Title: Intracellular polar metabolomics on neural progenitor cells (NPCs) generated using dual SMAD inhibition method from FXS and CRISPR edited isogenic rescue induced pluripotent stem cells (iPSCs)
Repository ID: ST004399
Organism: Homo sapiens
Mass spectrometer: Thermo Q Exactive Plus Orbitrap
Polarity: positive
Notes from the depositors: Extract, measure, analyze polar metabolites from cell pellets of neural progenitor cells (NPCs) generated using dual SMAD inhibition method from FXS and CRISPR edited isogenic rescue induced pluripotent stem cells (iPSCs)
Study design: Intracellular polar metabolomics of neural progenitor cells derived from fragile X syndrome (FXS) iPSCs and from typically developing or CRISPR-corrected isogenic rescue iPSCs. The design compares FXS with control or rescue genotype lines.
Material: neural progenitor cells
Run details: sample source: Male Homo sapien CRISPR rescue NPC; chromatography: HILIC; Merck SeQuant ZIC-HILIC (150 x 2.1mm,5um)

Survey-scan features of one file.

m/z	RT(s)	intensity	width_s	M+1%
298.096	519	7.0e5	11	-
119.058	519	6.8e5	10	-
513.140	519	5.7e5	7	-
491.156	519	4.1e5	11	-
198.053	519	2.8e5	8	-
72.056	519	2.5e5	8	-
176.055	521	5.9e5	10	-
131.034	521	4.8e5	11	-
470.143	521	3.6e5	17	-
158.045	521	3.5e5	13	-
73.040	521	2.8e5	11	-
227.034	521	2.5e5	7	-
100.051	522	5.4e5	13	-
381.102	522	1.5e5	8	-
582.210	524	5.9e5	13	-
353.095	524	3.2e5	16	-
268.111	524	1.8e5	13	-
116.034	524	1.6e5	18	-
301.152	525	2.9e5	11	-
124.041	525	2.9e5	25	-
176.103	525	2.7e5	17	-
185.293	525	2.6e5	10	-
182.865	525	2.6e5	20	-
417.112	525	2.1e5	13	-
105.111	526	5.8e5	11	-
396.164	526	2.6e5	18	-
80.973	526	2.2e5	14	-
265.079	528	6.9e5	16	-
469.657	528	5.2e5	10	-
166.026	528	4.8e5	18	-
140.011	528	4.3e5	16	-
159.076	528	3.5e5	14	-
71.073	528	2.2e5	11	-
386.112	528	1.8e5	14	-
286.591	529	3.9e5	11	-
263.049	531	8.3e5	20	-
183.991	531	6.9e5	14	-
592.161	531	5.2e5	10	-
120.102	531	3.2e5	47	-
195.058	531	2.9e5	9	-
